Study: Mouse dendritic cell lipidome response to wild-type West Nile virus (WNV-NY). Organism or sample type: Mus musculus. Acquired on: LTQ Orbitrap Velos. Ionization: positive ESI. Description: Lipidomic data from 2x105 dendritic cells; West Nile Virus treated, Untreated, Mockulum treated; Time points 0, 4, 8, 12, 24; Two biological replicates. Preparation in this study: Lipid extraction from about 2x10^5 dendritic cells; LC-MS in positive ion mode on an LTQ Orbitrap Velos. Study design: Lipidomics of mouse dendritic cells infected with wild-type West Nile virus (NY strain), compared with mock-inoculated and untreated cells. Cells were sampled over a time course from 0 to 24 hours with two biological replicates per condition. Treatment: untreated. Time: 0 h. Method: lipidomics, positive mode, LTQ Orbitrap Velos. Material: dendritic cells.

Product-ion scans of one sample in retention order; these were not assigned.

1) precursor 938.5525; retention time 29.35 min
vs (above 50% of base peak): 628.444 / 659.485 / 660.546 / 720.351 / 787.091 / 818.392 / 904.108 / 920.581
s (20-50%): 205.163 / 221.178 / 318.216 / 469.368 / 470.410 / 488.438 / 506.333 / 618.345 / 636.341 / 637.545 / 657.765 / 697.499 / 797.525 / 853.406 / 854.160 / 894.457 / 913.094 / 921.413
m (5-20%): 642.604 / 856.834

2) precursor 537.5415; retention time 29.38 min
vs (above 50% of base peak): 149.047 / 170.156 / 282.282 / 299.065 / 300.065 / 339.305 / 416.041
s (20-50%): 167.057 / 256.266 / 281.054 / 282.053 / 299.309
m (5-20%): 96.109 / 109.102 / 150.045 / 202.761 / 221.087 / 223.063 / 254.253 / 281.297 / 285.933 / 310.311 / 344.980 / 345.979 / 360.033 / 377.088 / 415.042 / 521.310

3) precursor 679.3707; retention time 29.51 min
vs (above 50% of base peak): 400.183 / 617.642 / 632.620 / 661.412 / 662.554
s (20-50%): 194.117 / 320.340 / 329.303 / 336.231 / 337.241 / 380.672 / 451.482 / 507.510 / 532.386 / 533.473 / 535.494 / 621.390 / 666.084 / 670.397
m (5-20%): 255.250 / 308.374 / 319.237 / 477.568 / 512.332 / 601.293 / 625.651 / 644.697 / 647.445

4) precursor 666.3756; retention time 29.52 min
vs (above 50% of base peak): 621.317
s (20-50%): 509.191
m (5-20%): 271.208 / 279.117 / 335.181 / 453.127 / 565.254
w (below 5%): 223.054 / 433.159

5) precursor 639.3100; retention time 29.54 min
vs (above 50% of base peak): 583.255
s (20-50%): 527.191 / 582.252
m (5-20%): 331.133 / 387.197 / 393.091 / 394.093 / 395.095 / 433.159 / 526.188 / 639.318
w (below 5%): 337.027 / 338.031

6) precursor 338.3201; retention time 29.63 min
vs (above 50% of base peak): 321.348
s (20-50%): 303.352
m (5-20%): 212.164 / 240.136 / 274.239 / 282.284
w (below 5%): 97.129 / 170.141 / 177.227 / 194.217 / 226.204 / 247.287 / 254.218 / 280.251 / 322.301

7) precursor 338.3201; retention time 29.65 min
vs (above 50% of base peak): 303.328 / 321.354
s (20-50%): 320.361
m (5-20%): 184.139 / 226.214 / 240.251 / 296.308
w (below 5%): 170.200 / 198.247 / 252.978 / 309.386

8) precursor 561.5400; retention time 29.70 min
vs (above 50% of base peak): 280.262
s (20-50%): 282.342 / 544.586
m (5-20%): 281.218 / 489.434 / 505.334 / 543.638
w (below 5%): 265.320 / 417.504 / 451.063 / 473.541 / 492.314 / 503.347 / 526.641

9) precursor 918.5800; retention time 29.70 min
vs (above 50% of base peak): 637.334
s (20-50%): 638.318
m (5-20%): 639.272
w (below 5%): 581.364

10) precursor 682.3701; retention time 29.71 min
vs (above 50% of base peak): 581.249 / 637.311
m (5-20%): 525.185
w (below 5%): 393.088

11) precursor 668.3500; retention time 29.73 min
vs (above 50% of base peak): 387.197 / 433.158 / 639.327
s (20-50%): 331.134 / 377.095 / 583.264 / 623.323
m (5-20%): 369.186 / 511.197 / 668.354
w (below 5%): 510.194 / 527.201 / 567.260 / 621.317

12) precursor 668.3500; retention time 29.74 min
vs (above 50% of base peak): 639.367
s (20-50%): 623.385
m (5-20%): 433.193 / 583.327
w (below 5%): 612.405 / 622.443

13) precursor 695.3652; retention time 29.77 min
vs (above 50% of base peak): 678.150 / 686.553
s (20-50%): 175.123 / 233.207 / 271.114 / 311.312 / 328.929 / 387.052 / 474.496 / 561.682 / 639.188 / 683.988
m (5-20%): 300.294 / 309.286 / 349.351 / 367.324 / 407.254 / 408.262 / 445.533 / 502.938 / 532.297 / 560.883 / 590.526 / 599.514 / 607.655 / 610.528 / 619.386 / 657.722

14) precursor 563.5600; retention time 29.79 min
vs (above 50% of base peak): 282.319
s (20-50%): 507.189
m (5-20%): 545.471 / 546.378
w (below 5%): 247.233 / 508.198

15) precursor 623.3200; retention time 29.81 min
vs (above 50% of base peak): 433.158 / 434.161 / 623.323
s (20-50%): 147.118 / 245.000 / 435.164
m (5-20%): 148.122 / 189.165 / 239.049 / 246.003 / 295.113 / 296.116 / 321.032 / 322.035 / 377.095 / 378.098
w (below 5%): 133.102 / 161.134 / 190.169 / 223.054 / 240.052 / 247.003 / 279.118 / 379.100

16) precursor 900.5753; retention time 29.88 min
vs (above 50% of base peak): 621.433
s (20-50%): 509.369 / 601.521 / 844.719 / 868.562
m (5-20%): 271.309 / 277.217 / 281.068 / 413.143 / 427.435 / 433.274 / 499.503 / 539.525 / 565.853 / 603.567 / 607.450 / 623.382 / 671.858 / 682.379 / 694.552 / 800.653 / 842.582 / 860.426 / 867.041 / 872.488 / 882.159 / 883.272 / 883.940

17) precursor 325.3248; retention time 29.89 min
vs (above 50% of base peak): 235.237 / 253.182 / 280.277 / 289.261 / 307.279
s (20-50%): 217.081
m (5-20%): 109.140 / 121.067 / 123.096 / 134.974 / 137.177 / 151.062 / 177.148 / 191.192 / 193.247 / 197.082 / 211.140 / 213.088 / 219.155 / 237.247 / 261.307 / 281.152 / 293.290 / 308.223
w (below 5%): 181.084 / 267.335 / 269.229 / 279.282

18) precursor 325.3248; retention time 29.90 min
vs (above 50% of base peak): 235.232 / 253.233 / 280.331 / 307.287
m (5-20%): 83.099 / 85.044 / 109.068 / 121.108 / 147.130 / 179.201 / 183.177 / 191.210 / 197.169 / 209.125 / 219.197 / 227.143 / 240.079 / 254.156 / 264.206 / 279.214 / 281.161 / 306.066 / 308.168 / 316.701
w (below 5%): 135.180 / 167.173 / 209.915 / 269.257

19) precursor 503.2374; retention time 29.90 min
vs (above 50% of base peak): 377.095 / 503.237
s (20-50%): 210.162 / 321.032
m (5-20%): 147.022 / 433.158 / 447.173
w (below 5%): 117.011 / 165.033 / 221.164 / 347.086

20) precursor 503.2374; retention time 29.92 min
vs (above 50% of base peak): 377.101 / 433.133
s (20-50%): 447.168
m (5-20%): 210.201 / 433.769
w (below 5%): 485.367 / 486.414

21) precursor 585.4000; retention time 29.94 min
vs (above 50% of base peak): 219.176 / 220.180
s (20-50%): 221.183
m (5-20%): 133.087
w (below 5%): 163.113 / 177.113

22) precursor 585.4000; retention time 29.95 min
vs (above 50% of base peak): 219.128 / 220.128
s (20-50%): 221.130 / 568.484
m (5-20%): 567.523

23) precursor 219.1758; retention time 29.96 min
vs (above 50% of base peak): 107.125 / 121.135 / 141.004 / 149.045 / 203.143
s (20-50%): 159.029 / 163.204 / 201.231
m (5-20%): 131.070 / 133.169 / 145.117 / 177.213 / 190.232 / 191.212 / 202.052
w (below 5%): 119.109 / 125.040 / 203.761

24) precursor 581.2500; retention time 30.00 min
vs (above 50% of base peak): 525.186 / 581.249
s (20-50%): 393.091
m (5-20%): 337.027 / 469.123 / 526.190
w (below 5%): 147.119 / 239.050 / 394.095

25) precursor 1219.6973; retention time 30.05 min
vs (above 50% of base peak): 582.284 / 749.398 / 833.758 / 1001.661 / 1033.005 / 1143.794 / 1163.913 / 1201.912 / 1205.649
s (20-50%): 525.376 / 687.461 / 828.505 / 906.349 / 909.969 / 911.628 / 938.734 / 964.815 / 1073.748 / 1078.221 / 1184.134
m (5-20%): 573.228 / 870.575 / 889.739

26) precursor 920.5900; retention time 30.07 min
vs (above 50% of base peak): 637.380 / 638.366 / 639.484
m (5-20%): 283.317 / 438.904 / 581.576 / 640.505 / 641.510 / 902.646 / 903.634
w (below 5%): 504.367 / 582.419 / 583.326 / 864.625

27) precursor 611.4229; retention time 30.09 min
vs (above 50% of base peak): 499.245
m (5-20%): 355.074 / 356.074 / 443.181 / 555.308

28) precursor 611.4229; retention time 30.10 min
vs (above 50% of base peak): 555.390
m (5-20%): 355.049 / 356.102 / 499.330
w (below 5%): 538.401

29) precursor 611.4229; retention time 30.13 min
vs (above 50% of base peak): 555.324
m (5-20%): 355.105 / 356.085 / 499.279
w (below 5%): 482.270 / 538.301

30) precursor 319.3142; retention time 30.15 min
vs (above 50% of base peak): 263.073
s (20-50%): 301.246
m (5-20%): 149.137 / 151.155 / 179.173 / 191.198 / 209.172 / 231.113 / 283.302 / 302.258
w (below 5%): 109.139 / 163.198 / 165.199 / 195.188 / 203.150 / 205.147 / 223.208 / 241.287 / 261.315 / 263.862 / 273.245

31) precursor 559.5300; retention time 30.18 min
vs (above 50% of base peak): 542.523
s (20-50%): 280.188 / 524.520
m (5-20%): 245.210 / 263.228 / 416.498 / 430.389 / 507.729 / 525.566
w (below 5%): 402.409 / 541.439 / 543.395

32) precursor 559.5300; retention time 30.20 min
vs (above 50% of base peak): 542.507
s (20-50%): 280.239 / 524.648
m (5-20%): 402.459 / 416.464 / 430.460 / 525.519
w (below 5%): 263.234 / 418.445 / 507.758

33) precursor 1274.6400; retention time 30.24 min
vs (above 50% of base peak): 581.333 / 637.346 / 638.319
s (20-50%): 582.335
m (5-20%): 525.286 / 526.340 / 639.023
w (below 5%): 470.148

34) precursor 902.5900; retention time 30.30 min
vs (above 50% of base peak): 603.599
m (5-20%): 311.325 / 510.219 / 534.427 / 575.547 / 621.313 / 632.454 / 846.505 / 884.950 / 885.848
w (below 5%): 312.278 / 513.410 / 532.122 / 605.779 / 619.512 / 623.647 / 629.615 / 630.773 / 683.615 / 684.611 / 750.670 / 804.705 / 840.666 / 857.195 / 863.710

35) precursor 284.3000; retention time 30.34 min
vs (above 50% of base peak): 249.232 / 266.262 / 267.232
s (20-50%): 248.222
m (5-20%): 247.293
w (below 5%): 111.121 / 150.112 / 151.120 / 199.186 / 200.213 / 213.265 / 214.271 / 228.167 / 265.317

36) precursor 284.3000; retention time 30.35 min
vs (above 50% of base peak): 266.247 / 267.259
s (20-50%): 248.247 / 249.226
m (5-20%): 247.233
w (below 5%): 129.157 / 150.188 / 165.124 / 171.190 / 213.128

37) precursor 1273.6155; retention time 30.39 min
vs (above 50% of base peak): 637.372
s (20-50%): 581.295
m (5-20%): 525.262

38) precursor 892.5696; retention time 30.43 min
vs (above 50% of base peak): 581.248
s (20-50%): 637.310
m (5-20%): 256.266 / 393.090 / 525.185

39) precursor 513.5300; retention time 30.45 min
vs (above 50% of base peak): 256.259 / 257.252 / 258.249

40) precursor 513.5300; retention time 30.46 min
vs (above 50% of base peak): 257.254 / 258.257
s (20-50%): 256.271

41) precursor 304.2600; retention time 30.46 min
vs (above 50% of base peak): 286.173 / 287.241
s (20-50%): 248.243 / 268.264
m (5-20%): 83.104 / 107.112 / 121.104 / 122.046 / 138.157 / 165.123 / 194.070 / 207.071 / 217.195 / 220.177 / 233.117 / 242.266 / 244.170 / 247.259 / 276.288
w (below 5%): 157.130

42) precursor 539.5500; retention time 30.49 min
vs (above 50% of base peak): 256.254 / 284.272
s (20-50%): 283.265
m (5-20%): 257.241 / 258.265 / 282.285

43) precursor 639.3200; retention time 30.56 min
vs (above 50% of base peak): 583.255
s (20-50%): 527.191 / 582.252 / 639.318
m (5-20%): 394.094 / 395.095 / 526.189
w (below 5%): 393.091 / 433.159

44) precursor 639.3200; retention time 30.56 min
vs (above 50% of base peak): 582.380 / 583.298
m (5-20%): 581.400
w (below 5%): 433.200 / 526.257 / 527.250 / 584.065

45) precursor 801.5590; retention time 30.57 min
vs (above 50% of base peak): 219.183
m (5-20%): 203.136 / 728.468 / 783.958 / 784.606
w (below 5%): 560.302

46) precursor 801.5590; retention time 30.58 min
vs (above 50% of base peak): 219.137
s (20-50%): 784.529
m (5-20%): 203.174 / 728.294 / 783.884
w (below 5%): 560.168

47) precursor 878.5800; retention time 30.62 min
vs (above 50% of base peak): 622.421 / 623.385
s (20-50%): 577.560 / 578.978 / 579.756 / 605.676 / 621.446 / 861.676
m (5-20%): 566.051 / 597.706 / 604.677 / 606.883 / 607.667 / 619.839 / 635.905 / 660.339 / 672.476 / 785.242 / 801.468 / 813.652 / 822.600 / 834.664 / 850.326 / 860.579
w (below 5%): 285.204 / 603.579 / 750.206 / 766.721

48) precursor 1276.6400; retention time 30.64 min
vs (above 50% of base peak): 582.398 / 583.356 / 638.391 / 640.390
s (20-50%): 581.310 / 584.265 / 637.318 / 639.467 / 948.901
m (5-20%): 337.920 / 525.451 / 526.164 / 527.114 / 587.109 / 656.175 / 710.401 / 890.200 / 966.317 / 997.771 / 1064.147 / 1100.848
w (below 5%): 415.204 / 1233.624

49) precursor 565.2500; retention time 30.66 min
vs (above 50% of base peak): 219.176 / 223.054 / 279.117 / 282.282 / 310.313
s (20-50%): 159.082 / 215.145 / 220.180 / 241.064 / 271.208 / 297.128 / 327.199 / 377.095 / 453.126 / 509.194 / 565.252
m (5-20%): 91.055 / 120.983 / 147.118 / 163.113 / 260.168 / 261.170 / 281.296 / 309.330 / 321.033 / 327.341 / 328.201 / 397.062

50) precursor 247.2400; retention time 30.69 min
vs (above 50% of base peak): 135.094 / 149.081 / 163.118 / 177.164
s (20-50%): 95.099 / 121.098 / 151.199 / 165.134 / 191.161 / 205.226
m (5-20%): 107.079 / 109.135 / 123.108 / 137.117 / 219.185
w (below 5%): 163.937 / 179.178

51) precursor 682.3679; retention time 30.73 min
vs (above 50% of base peak): 581.249 / 637.311
m (5-20%): 206.060 / 256.112 / 312.175 / 371.201 / 430.237 / 458.190 / 525.185
w (below 5%): 283.147 / 412.229 / 682.366
